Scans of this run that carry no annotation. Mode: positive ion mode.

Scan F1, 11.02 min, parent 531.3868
123.041 ... 5%
137.058 ... 3%
531.384 ... 100%

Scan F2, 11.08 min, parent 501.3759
123.041 ... 14%
137.058 ... 6%
195.098 ... 7%
501.377 ... 100%

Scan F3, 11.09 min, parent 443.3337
123.039 ... 3%
137.056 ... 3%
165.089 ... 5%
181.083 ... 4%
197.080 ... 3%
237.106 ... 3%
443.334 ... 100%

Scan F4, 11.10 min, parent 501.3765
179.066 ... 5%
181.081 ... 8%
197.077 ... 5%
501.377 ... 100%

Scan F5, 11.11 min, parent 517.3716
123.040 ... 5%
209.079 ... 9%
515.246 ... 5%
515.369 ... 7%
515.421 ... 5%
517.371 ... 100%

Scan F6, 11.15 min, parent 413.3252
123.041 ... 8%
183.066 ... 5%
411.199 ... 7%
413.326 ... 100%

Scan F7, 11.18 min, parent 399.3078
121.066 ... 14%
123.043 ... 4%
133.088 ... 5%
165.093 ... 4%
183.062 ... 4%
209.083 ... 5%
237.105 ... 4%
255.120 ... 4%
271.153 ... 7%
399.308 ... 100%

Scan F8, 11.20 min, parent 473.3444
181.084 ... 7%
471.331 ... 5%
473.346 ... 100%

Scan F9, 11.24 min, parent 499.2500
123.039 ... 59%
133.084 ... 66%
181.084 ... 76%
235.131 ... 100%
237.106 ... 48%
311.148 ... 48%
499.244 ... 58%

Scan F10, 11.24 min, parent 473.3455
123.041 ... 5%
181.085 ... 5%
417.264 ... 5%
471.306 ... 5%
473.345 ... 100%

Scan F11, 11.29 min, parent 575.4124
123.043 ... 5%
137.055 ... 7%
183.062 ... 5%
193.082 ... 6%
195.120 ... 7%
197.077 ... 11%
251.118 ... 6%
329.161 ... 6%
573.416 ... 10%
575.414 ... 100%

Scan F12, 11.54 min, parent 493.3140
123.041 ... 7%
137.057 ... 6%
191.070 ... 5%
197.076 ... 4%
209.079 ... 7%
491.304 ... 10%
493.313 ... 100%

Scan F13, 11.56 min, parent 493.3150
123.118 ... 4%
235.133 ... 5%
279.151 ... 4%
295.151 ... 5%
307.153 ... 5%
431.276 ... 4%
491.302 ... 10%
493.314 ... 100%

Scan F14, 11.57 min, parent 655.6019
181.078 ... 5%
191.107 ... 5%
223.099 ... 5%
237.111 ... 5%
253.143 ... 4%
323.148 ... 5%
329.158 ... 4%
459.281 ... 5%
655.602 ... 100%

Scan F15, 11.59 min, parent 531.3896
123.042 ... 6%
189.233 ... 7%
193.083 ... 4%
237.108 ... 4%
529.381 ... 4%
531.387 ... 100%

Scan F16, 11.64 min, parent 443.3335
121.064 ... 2%
123.044 ... 3%
163.070 ... 3%
179.067 ... 3%
195.098 ... 4%
197.079 ... 2%
251.126 ... 2%
315.181 ... 2%
443.335 ... 100%

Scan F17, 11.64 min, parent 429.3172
223.097 ... 6%
295.161 ... 6%
427.231 ... 7%
429.318 ... 100%

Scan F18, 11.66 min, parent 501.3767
123.040 ... 11%
123.078 ... 6%
179.064 ... 9%
181.084 ... 5%
209.081 ... 8%
223.091 ... 6%
253.137 ... 6%
499.347 ... 5%
501.373 ... 100%

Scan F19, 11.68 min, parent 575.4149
123.042 ... 6%
195.096 ... 5%
255.120 ... 6%
329.153 ... 5%
573.462 ... 7%
575.413 ... 100%

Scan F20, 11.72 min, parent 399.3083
121.063 ... 13%
137.057 ... 5%
267.122 ... 5%
271.151 ... 5%
399.309 ... 100%

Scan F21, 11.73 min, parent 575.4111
123.043 ... 8%
137.056 ... 6%
195.098 ... 4%
573.407 ... 6%
575.413 ... 100%

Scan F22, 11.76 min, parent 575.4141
123.041 ... 4%
225.113 ... 4%
573.390 ... 4%
573.456 ... 8%
575.411 ... 100%

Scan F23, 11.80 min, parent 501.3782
123.042 ... 7%
179.067 ... 5%
223.096 ... 5%
239.128 ... 5%
295.158 ... 6%
501.377 ... 100%

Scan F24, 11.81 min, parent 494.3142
177.090 ... 30%
379.247 ... 19%
494.317 ... 100%

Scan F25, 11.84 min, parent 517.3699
123.042 ... 12%
223.092 ... 6%
515.347 ... 9%
515.445 ... 8%
517.375 ... 100%

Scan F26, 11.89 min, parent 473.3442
123.042 ... 4%
471.335 ... 8%
473.345 ... 100%

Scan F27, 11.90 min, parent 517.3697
123.041 ... 12%
255.120 ... 11%
515.368 ... 16%
517.372 ... 100%

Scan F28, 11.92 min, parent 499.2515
123.042 ... 100%
137.056 ... 54%
153.052 ... 43%
181.086 ... 51%
195.100 ... 65%
197.077 ... 38%
221.079 ... 48%
253.102 ... 58%
253.144 ... 46%
255.119 ... 48%
295.149 ... 40%

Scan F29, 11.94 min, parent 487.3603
123.038 ... 3%
487.360 ... 100%

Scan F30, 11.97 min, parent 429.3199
123.043 ... 6%
181.083 ... 5%
427.225 ... 4%
429.320 ... 100%

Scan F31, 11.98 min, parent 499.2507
89.055 ... 26%
123.041 ... 100%
181.083 ... 62%
195.097 ... 45%
207.096 ... 34%
209.078 ... 28%
221.117 ... 55%
237.108 ... 36%
251.121 ... 33%
255.117 ... 29%
309.165 ... 29%
499.249 ... 35%

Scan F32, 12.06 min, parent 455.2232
123.043 ... 100%
164.081 ... 38%
193.086 ... 49%
209.076 ... 39%
221.078 ... 43%
223.091 ... 58%
267.118 ... 43%
453.240 ... 43%
453.357 ... 52%

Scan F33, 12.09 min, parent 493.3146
121.062 ... 4%
137.054 ... 5%
153.049 ... 4%
205.090 ... 6%
221.078 ... 5%
237.110 ... 7%
251.084 ... 4%
251.125 ... 7%
305.135 ... 4%
318.791 ... 6%
336.804 ... 5%
491.228 ... 4%
491.295 ... 7%
493.314 ... 100%

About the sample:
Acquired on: maXis
Study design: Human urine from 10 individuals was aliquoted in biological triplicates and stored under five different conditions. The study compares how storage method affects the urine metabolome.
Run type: blank
Study: Urine Storage Study 5.16.22
